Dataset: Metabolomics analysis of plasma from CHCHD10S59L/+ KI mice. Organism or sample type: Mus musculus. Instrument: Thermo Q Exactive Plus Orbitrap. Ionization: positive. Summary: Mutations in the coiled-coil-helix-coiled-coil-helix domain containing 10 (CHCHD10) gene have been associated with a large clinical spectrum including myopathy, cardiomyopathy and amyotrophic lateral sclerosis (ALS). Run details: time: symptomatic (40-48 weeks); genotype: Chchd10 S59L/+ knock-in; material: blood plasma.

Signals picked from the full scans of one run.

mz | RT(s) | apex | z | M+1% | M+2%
125.000 | 574 | 7.4e5 | - | - | -
560.370 | 574 | 3.0e5 | - | - | -
667.258 | 574 | 2.3e5 | - | - | -
86.097 | 574 | 2.2e5 | - | - | -
178.123 | 574 | 2.0e5 | - | - | -
574.318 | 574 | 2.0e5 | - | - | -
158.118 | 575 | 3.5e5 | - | - | -
595.259 | 575 | 3.0e5 | - | - | -
534.297 | 575 | 7.3e5 | 1 | 26 | -
92.017 | 575 | 2.3e5 | - | - | -
651.411 | 575 | 2.2e5 | - | - | -
496.047 | 575 | 2.1e5 | - | - | -
478.329 | 576 | 7.8e5 | 1 | 42 | -
98.985 | 576 | 7.2e5 | - | - | -
110.028 | 576 | 1.0e6 | - | - | -
566.456 | 576 | 1.8e5 | - | - | -
217.130 | 576 | 6.0e5 | - | - | -
649.393 | 576 | 3.3e5 | - | - | -
669.458 | 576 | 2.4e5 | - | - | -
114.056 | 576 | 3.0e5 | - | - | -
571.361 | 577 | 1.5e6 | 1 | 18 | -
132.036 | 577 | 7.9e5 | - | - | -
132.116 | 577 | 6.3e5 | - | - | -
156.102 | 577 | 2.1e5 | - | - | -
86.061 | 577 | 6.1e5 | - | - | -
249.156 | 577 | 2.7e5 | - | - | -
780.464 | 577 | 2.2e5 | - | - | -
61.041 | 577 | 6.2e5 | - | - | -
176.041 | 577 | 3.2e5 | - | - | -
72.056 | 577 | 3.0e5 | - | - | -
274.165 | 577 | 2.3e5 | - | - | -
285.129 | 578 | 1.4e6 | - | - | -
115.051 | 578 | 3.8e5 | - | - | -
547.269 | 578 | 3.6e5 | - | - | -
394.217 | 578 | 9.2e5 | - | - | -
416.199 | 578 | 7.0e5 | 1 | 19 | -
170.033 | 578 | 5.7e5 | - | - | -
581.207 | 578 | 3.8e5 | - | - | -
809.408 | 578 | 3.0e5 | - | - | -
678.339 | 578 | 2.9e5 | - | - | -
135.085 | 578 | 2.4e5 | - | - | -
447.128 | 578 | 2.2e5 | - | - | -
106.087 | 579 | 1.6e6 | - | - | -
582.297 | 579 | 2.6e5 | - | - | -
411.107 | 579 | 2.5e5 | - | - | -
316.059 | 579 | 1.9e5 | - | - | -
264.144 | 579 | 3.9e5 | - | - | -
436.356 | 579 | 2.2e5 | - | - | -
97.040 | 579 | 1.9e5 | - | - | -
134.084 | 579 | 3.9e5 | - | - | -
87.080 | 579 | 3.8e5 | - | - | -
124.040 | 579 | 2.0e5 | - | - | -
679.443 | 579 | 7.1e5 | 1 | 36 | -
567.326 | 579 | 5.2e5 | - | - | -
808.495 | 580 | 5.2e5 | 1 | 48 | -
786.513 | 580 | 3.3e5 | - | - | -
58.555 | 580 | 3.3e5 | - | - | -
839.425 | 580 | 2.5e5 | - | - | -
536.373 | 580 | 1.2e6 | 1 | 31 | -
506.362 | 580 | 7.4e5 | - | - | -
524.688 | 580 | 4.7e5 | 1 | 35 | -
524.065 | 580 | 3.3e5 | - | - | -
88.088 | 580 | 3.1e5 | - | - | -
563.332 | 580 | 3.0e5 | - | - | -
566.323 | 580 | 1.6e6 | - | - | -
115.070 | 580 | 3.4e5 | - | - | -
625.395 | 580 | 2.6e5 | - | - | -
562.329 | 581 | 9.1e5 | - | - | -
125.000 | 581 | 7.9e5 | - | - | -
623.290 | 581 | 4.1e5 | - | - | -
528.383 | 581 | 2.5e5 | - | - | -
95.061 | 581 | 4.4e5 | - | - | -
524.049 | 582 | 2.8e5 | - | - | -
135.085 | 582 | 2.1e5 | - | - | -
535.358 | 582 | 1.8e5 | - | - | -
560.812 | 582 | 2.0e5 | - | - | -
61.041 | 582 | 6.1e5 | - | - | -
58.066 | 582 | 3.8e5 | - | - | -
83.061 | 583 | 1.5e6 | - | - | -
482.326 | 583 | 6.3e5 | - | - | -
105.075 | 583 | 6.7e5 | - | - | -
58.066 | 583 | 2.8e5 | - | - | -
142.070 | 583 | 2.0e5 | - | - | -
598.875 | 583 | 1.8e5 | - | - | -
590.332 | 584 | 3.8e5 | - | - | -
534.342 | 584 | 2.3e5 | - | - | -
151.036 | 584 | 8.2e5 | - | - | -
548.812 | 584 | 3.7e5 | 2 | 53 | -
559.803 | 584 | 2.1e5 | - | - | -
83.061 | 584 | 1.6e6 | - | - | -
504.346 | 584 | 6.8e5 | - | - | -
621.273 | 584 | 5.2e5 | 1 | 31 | -
550.317 | 584 | 2.7e5 | - | - | -
534.358 | 584 | 2.2e5 | - | - | -
805.011 | 584 | 2.0e5 | 2 | 91 | -
112.076 | 584 | 6.0e5 | - | - | -
61.041 | 584 | 5.5e5 | - | - | -
110.009 | 584 | 2.1e5 | - | - | -
544.833 | 584 | 2.0e5 | - | - | -
58.035 | 584 | 1.9e5 | - | - | -
525.365 | 585 | 1.6e6 | 1 | 10 | -
560.313 | 585 | 1.5e6 | - | - | -
533.341 | 585 | 8.5e5 | 2 | 85 | -
794.018 | 585 | 4.5e5 | 2 | 130 | -
564.307 | 585 | 4.1e5 | 1 | 32 | -
522.033 | 585 | 2.6e5 | - | - | -
795.522 | 585 | 2.2e5 | - | - | -
186.957 | 585 | 2.3e5 | - | - | -
505.349 | 585 | 2.1e5 | - | - | -
538.424 | 586 | 5.2e5 | 1 | 31 | -
561.316 | 586 | 4.9e5 | - | - | -
600.335 | 586 | 4.2e5 | - | - | -
504.343 | 586 | 3.8e5 | - | - | -
117.066 | 586 | 1.8e5 | - | - | -
156.102 | 586 | 8.6e5 | - | - | -
70.066 | 586 | 4.2e5 | - | - | -
215.052 | 586 | 1.9e5 | - | - | -
222.113 | 586 | 1.8e5 | - | - | -
548.312 | 586 | 2.2e5 | - | - | -
195.123 | 586 | 2.1e5 | - | - | -
124.087 | 587 | 3.2e5 | - | - | -
641.427 | 587 | 3.0e5 | - | - | -
546.343 | 587 | 2.6e5 | - | - | -
532.339 | 587 | 8.6e5 | - | - | -
90.056 | 587 | 7.0e5 | - | - | -
525.376 | 587 | 4.3e5 | - | - | -
178.123 | 587 | 2.1e5 | - | - | -
191.041 | 587 | 9.4e5 | - | - | -
151.048 | 587 | 8.6e5 | - | - | -
74.097 | 587 | 7.5e5 | - | - | -
72.082 | 587 | 5.4e5 | - | - | -
315.116 | 587 | 4.9e5 | - | - | -
262.165 | 587 | 2.6e5 | - | - | -
346.058 | 587 | 9.4e5 | 1 | 13 | -
152.032 | 587 | 6.4e5 | - | - | -
61.041 | 587 | 5.8e5 | - | - | -
514.110 | 587 | 5.5e5 | - | - | -
492.127 | 587 | 4.8e5 | 1 | 18 | -
185.033 | 587 | 4.1e5 | - | - | -
322.123 | 588 | 2.1e5 | - | - | -
102.056 | 588 | 5.5e5 | - | - | -
349.066 | 588 | 4.6e5 | - | - | -
371.048 | 588 | 2.1e5 | - | - | -
791.494 | 588 | 1.8e5 | - | - | -
531.325 | 588 | 3.4e5 | - | - | -
342.063 | 588 | 2.0e5 | - | - | -
148.074 | 589 | 8.6e5 | - | - | -
245.994 | 589 | 3.5e5 | - | - | -
85.048 | 589 | 4.6e5 | - | - | -
865.393 | 589 | 2.9e5 | - | - | -
131.047 | 589 | 2.6e5 | - | - | -
630.824 | 589 | 4.2e5 | - | - | -
598.318 | 589 | 4.0e5 | - | - | -
520.642 | 589 | 2.7e5 | - | - | -
722.330 | 589 | 2.5e5 | - | - | -
113.964 | 589 | 2.1e5 | - | - | -
204.087 | 589 | 2.0e5 | - | - | -
164.107 | 589 | 1.9e5 | - | - | -
520.029 | 589 | 6.6e5 | 1 | 27 | -
719.321 | 589 | 5.2e5 | 1 | 43 | -
73.029 | 589 | 2.7e5 | - | - | -
202.004 | 589 | 1.9e5 | - | - | -
790.993 | 589 | 1.8e5 | - | - | -
502.329 | 590 | 1.1e6 | 1 | 24 | -
230.096 | 590 | 5.3e5 | - | - | -
154.991 | 590 | 1.9e5 | - | - | -
111.056 | 590 | 1.8e5 | - | - | -
520.662 | 590 | 4.9e5 | 1 | 35 | -
151.097 | 590 | 2.2e5 | - | - | -
468.309 | 590 | 8.6e5 | 1 | 41 | -
619.258 | 590 | 4.4e5 | - | - | -
503.325 | 590 | 3.5e5 | - | - | -
158.082 | 591 | 1.6e6 | - | - | -
180.112 | 591 | 1.9e5 | - | - | -
81.071 | 591 | 1.9e5 | - | - | -
117.074 | 591 | 2.6e5 | - | - | -
133.106 | 591 | 1.8e5 | - | - | -
143.082 | 591 | 9.0e5 | - | - | -
535.300 | 591 | 6.0e5 | - | - | -
695.321 | 591 | 2.6e5 | - | - | -
215.085 | 592 | 4.2e5 | - | - | -
536.300 | 592 | 3.6e5 | - | - | -
496.619 | 592 | 3.2e5 | - | - | -
81.045 | 592 | 1.9e5 | - | - | -
496.054 | 592 | 1.1e6 | 1 | 28 | -
192.139 | 592 | 2.7e5 | - | - | -
158.099 | 592 | 2.6e5 | - | - | -
497.783 | 592 | 2.1e5 | - | - | -
125.000 | 592 | 1.3e6 | - | - | -
98.985 | 592 | 1.0e6 | - | - | -
479.334 | 592 | 4.7e5 | - | - | -
598.266 | 592 | 3.1e5 | - | - | -
136.076 | 592 | 2.2e5 | - | - | -
86.096 | 592 | 2.1e5 | - | - | -
144.066 | 592 | 1.5e6 | - | - | -
147.085 | 592 | 5.4e5 | - | - | -
596.261 | 592 | 3.8e5 | - | - | -
740.848 | 592 | 3.0e5 | - | - | -
318.192 | 592 | 2.6e5 | - | - | -
174.059 | 592 | 2.4e5 | - | - | -
770.465 | 593 | 4.0e5 | 2 | 92 | -
177.095 | 593 | 3.4e5 | - | - | -
166.063 | 593 | 3.2e5 | - | - | -
525.300 | 593 | 2.9e5 | - | - | -
771.970 | 593 | 2.7e5 | - | - | -
182.986 | 593 | 2.2e5 | - | - | -
164.107 | 593 | 2.1e5 | - | - | -
60.082 | 593 | 1.8e5 | - | - | -
496.634 | 593 | 1.2e6 | 1 | 24 | -
86.061 | 593 | 6.4e5 | - | - | -
58.065 | 593 | 4.6e5 | - | - | -
533.787 | 593 | 4.5e5 | - | - | -
523.800 | 593 | 3.0e5 | - | - | -
192.123 | 593 | 2.5e5 | - | - | -
142.061 | 593 | 2.4e5 | - | - | -
595.258 | 593 | 1.2e6 | - | - | -
765.989 | 593 | 4.6e5 | - | - | -
158.154 | 593 | 3.6e5 | - | - | -
507.325 | 593 | 3.3e5 | - | - | -
523.359 | 593 | 3.2e5 | - | - | -
495.471 | 593 | 2.6e5 | - | - | -
525.375 | 593 | 1.9e5 | - | - | -
627.411 | 594 | 1.3e6 | 1 | 29 | -
71.073 | 594 | 2.0e5 | - | - | -
217.108 | 594 | 2.0e5 | - | - | -
478.329 | 594 | 1.6e6 | - | - | -
522.798 | 594 | 1.2e6 | 2 | 54 | -
585.229 | 594 | 6.5e5 | - | - | -
500.352 | 594 | 5.9e5 | - | - | -
496.041 | 594 | 5.3e5 | - | - | -
524.300 | 594 | 4.6e5 | 2 | 58 | -
327.009 | 594 | 2.9e5 | - | - | -
227.983 | 594 | 2.2e5 | - | - | -
755.494 | 594 | 2.2e5 | - | - | -
144.066 | 594 | 1.3e6 | - | - | -
114.067 | 594 | 1.2e6 | - | - | -
158.118 | 594 | 2.0e5 | - | - | -
208.097 | 594 | 1.9e5 | - | - | -
160.097 | 595 | 1.2e6 | 1 | 10 | -
554.394 | 595 | 3.3e5 | - | - | -
522.358 | 595 | 9.8e5 | - | - | -
282.280 | 595 | 4.2e5 | - | - | -
754.991 | 595 | 1.9e5 | - | - | -
574.318 | 595 | 8.2e5 | 1 | 23 | -
151.097 | 595 | 2.4e5 | - | - | -
72.082 | 595 | 6.7e5 | - | - | -
155.082 | 595 | 2.3e5 | - | - | -
59.061 | 595 | 1.9e5 | - | - | -
114.067 | 596 | 1.0e6 | 1 | 6 | -
287.111 | 596 | 3.0e5 | - | - | -
506.326 | 596 | 2.5e5 | - | - | -
540.307 | 596 | 2.0e5 | - | - | -
70.066 | 596 | 4.4e5 | - | - | -
146.118 | 596 | 2.8e5 | - | - | -
59.061 | 597 | 2.9e5 | - | - | -
510.393 | 597 | 1.5e6 | 1 | 31 | 5
72.082 | 597 | 7.7e5 | 1 | 7 | -
245.150 | 598 | 2.9e5 | - | - | -
191.041 | 598 | 2.3e5 | - | - | -
159.113 | 598 | 6.3e5 | - | - | -
276.120 | 598 | 5.9e5 | 1 | 14 | -
532.282 | 598 | 4.0e5 | 1 | 30 | -
584.336 | 599 | 2.0e5 | - | - | -
504.307 | 599 | 3.2e5 | 1 | 30 | -
222.113 | 600 | 3.1e5 | 1 | 17 | -
345.225 | 600 | 3.9e5 | 1 | 17 | -
74.097 | 601 | 1.2e6 | - | - | -
73.029 | 601 | 2.2e5 | - | - | -
492.310 | 602 | 4.0e5 | 1 | 26 | -
134.045 | 602 | 2.6e5 | - | - | -
112.076 | 602 | 6.4e5 | 1 | 9 | -
120.102 | 602 | 4.3e5 | - | - | -
58.066 | 602 | 2.6e5 | - | - | -
104.071 | 602 | 3.9e5 | - | - | -
103.040 | 602 | 2.9e5 | - | - | -
86.061 | 603 | 7.0e5 | - | - | -
130.159 | 603 | 3.3e5 | - | - | -
195.123 | 603 | 3.2e5 | - | - | -
144.066 | 603 | 1.3e6 | - | - | -
540.367 | 603 | 7.1e5 | 1 | 26 | -
162.165 | 603 | 4.0e5 | - | - | -
162.069 | 603 | 2.4e5 | - | - | -
245.162 | 604 | 3.2e5 | - | - | -
186.957 | 604 | 2.9e5 | - | - | -
114.092 | 604 | 7.2e5 | - | - | -
85.029 | 604 | 5.3e5 | - | - | -
169.978 | 604 | 2.3e5 | - | - | -
240.090 | 605 | 9.1e5 | - | - | -
239.150 | 605 | 2.9e5 | - | - | -
177.168 | 605 | 2.6e5 | - | - | -
119.090 | 605 | 1.4e6 | - | - | -
139.988 | 605 | 7.0e5 | - | - | -
138.055 | 605 | 6.8e5 | - | - | -
150.091 | 605 | 2.5e5 | - | - | -
184.095 | 605 | 9.5e5 | - | - | -
85.029 | 605 | 7.2e5 | - | - | -
61.041 | 605 | 6.9e5 | - | - | -
106.087 | 606 | 1.6e6 | - | - | -
60.081 | 606 | 1.1e6 | - | - | -
162.382 | 606 | 5.8e5 | - | - | -
103.095 | 606 | 3.1e5 | - | - | -
142.050 | 606 | 2.1e5 | - | - | -
150.128 | 606 | 4.2e5 | - | - | -
161.846 | 606 | 3.7e5 | - | - | -
114.055 | 606 | 3.7e5 | - | - | -
136.022 | 606 | 3.4e5 | - | - | -
740.839 | 606 | 3.0e5 | - | - | -
175.108 | 606 | 4.2e5 | - | - | -
111.056 | 606 | 2.5e5 | - | - | -
184.986 | 606 | 6.6e5 | - | - | -
116.107 | 607 | 7.3e5 | - | - | -
490.292 | 607 | 3.3e5 | - | - | -
113.964 | 607 | 2.1e5 | - | - | -
301.174 | 607 | 1.8e5 | - | - | -
172.133 | 607 | 2.4e5 | - | - | -
162.169 | 607 | 1.1e6 | - | - | -
132.066 | 607 | 3.5e5 | - | - | -
506.363 | 607 | 3.1e5 | - | - | -
88.040 | 607 | 2.4e5 | - | - | -
112.076 | 608 | 7.5e5 | - | - | -
100.076 | 608 | 5.5e5 | - | - | -
104.071 | 608 | 5.5e5 | - | - | -
73.029 | 608 | 2.5e5 | - | - | -
69.045 | 608 | 2.0e5 | - | - | -
299.161 | 608 | 4.6e5 | - | - | -
156.043 | 609 | 1.0e6 | - | - | -
119.076 | 609 | 3.4e5 | - | - | -
118.119 | 609 | 1.2e6 | - | - | -
740.826 | 609 | 4.4e5 | - | - | -
192.124 | 610 | 2.1e5 | - | - | -
236.163 | 610 | 4.1e5 | - | - | -
136.022 | 610 | 3.6e5 | - | - | -
277.117 | 610 | 3.6e5 | - | - | -
249.156 | 610 | 3.5e5 | - | - | -
391.286 | 610 | 4.2e5 | - | - | -
189.124 | 610 | 4.2e5 | - | - | -
352.245 | 610 | 3.7e5 | - | - | -
139.053 | 610 | 3.3e5 | - | - | -
73.089 | 610 | 2.5e5 | - | - | -
275.197 | 611 | 5.0e5 | - | - | -
273.122 | 611 | 4.5e5 | - | - | -
186.957 | 611 | 3.6e5 | - | - | -
72.045 | 611 | 2.3e5 | - | - | -
136.112 | 611 | 4.6e5 | - | - | -
123.100 | 612 | 2.8e5 | - | - | -
277.117 | 612 | 2.0e5 | - | - | -
196.097 | 612 | 6.4e5 | - | - | -
120.096 | 612 | 2.1e5 | - | - | -
262.129 | 612 | 7.6e5 | - | - | -
74.061 | 612 | 6.4e5 | - | - | -
176.140 | 612 | 4.7e5 | - | - | -
191.103 | 612 | 3.0e5 | - | - | -
215.085 | 613 | 2.8e5 | - | - | -
118.122 | 613 | 5.6e5 | - | - | -
69.046 | 613 | 2.2e5 | - | - | -
497.344 | 614 | 2.2e5 | - | - | -
162.134 | 614 | 4.6e5 | - | - | -
128.951 | 614 | 2.3e5 | - | - | -
118.053 | 614 | 6.7e5 | - | - | -
72.082 | 614 | 5.4e5 | - | - | -
480.346 | 614 | 2.7e5 | 1 | 29 | -
59.061 | 615 | 2.1e5 | - | - | -
132.066 | 615 | 3.1e5 | - | - | -
72.082 | 615 | 6.6e5 | - | - | -
152.071 | 616 | 7.3e5 | 1 | 12 | -
512.336 | 616 | 8.9e5 | - | - | -
70.066 | 616 | 4.7e5 | - | - | -
276.120 | 616 | 3.8e5 | - | - | -
58.066 | 616 | 5.8e5 | - | - | -
90.056 | 616 | 2.6e5 | - | - | -
513.340 | 617 | 2.6e5 | - | - | -
552.331 | 617 | 2.1e5 | 1 | 28 | -
162.091 | 617 | 2.0e5 | - | - | -
73.029 | 618 | 2.0e5 | - | - | -
204.124 | 618 | 1.5e6 | 1 | 10 | -
114.067 | 618 | 8.4e5 | - | - | -
174.113 | 618 | 2.7e5 | 1 | 18 | -
184.134 | 618 | 7.7e5 | 1 | 16 | -
584.373 | 618 | 3.0e5 | 1 | 28 | -
534.320 | 619 | 3.8e5 | - | - | -
236.939 | 619 | 3.1e5 | - | - | -
174.059 | 619 | 2.1e5 | - | - | -
189.124 | 620 | 1.6e6 | 1 | 9 | -
162.076 | 620 | 6.5e5 | - | - | -
61.041 | 621 | 6.5e5 | - | - | -
245.161 | 621 | 3.6e5 | - | - | -
188.103 | 621 | 6.8e5 | - | - | -
97.040 | 621 | 1.9e5 | - | - | -
178.123 | 621 | 1.8e5 | - | - | -
74.061 | 622 | 4.5e5 | - | - | -
104.071 | 622 | 3.6e5 | - | - | -
213.124 | 622 | 2.1e5 | - | - | -
61.041 | 622 | 5.9e5 | - | - | -
145.100 | 622 | 3.4e5 | - | - | -
84.081 | 622 | 2.6e5 | - | - | -
268.138 | 622 | 2.1e5 | - | - | -
171.077 | 622 | 1.8e5 | - | - | -
59.061 | 623 | 2.7e5 | - | - | -
144.066 | 624 | 1.1e6 | - | - | -
61.041 | 624 | 6.1e5 | - | - | -
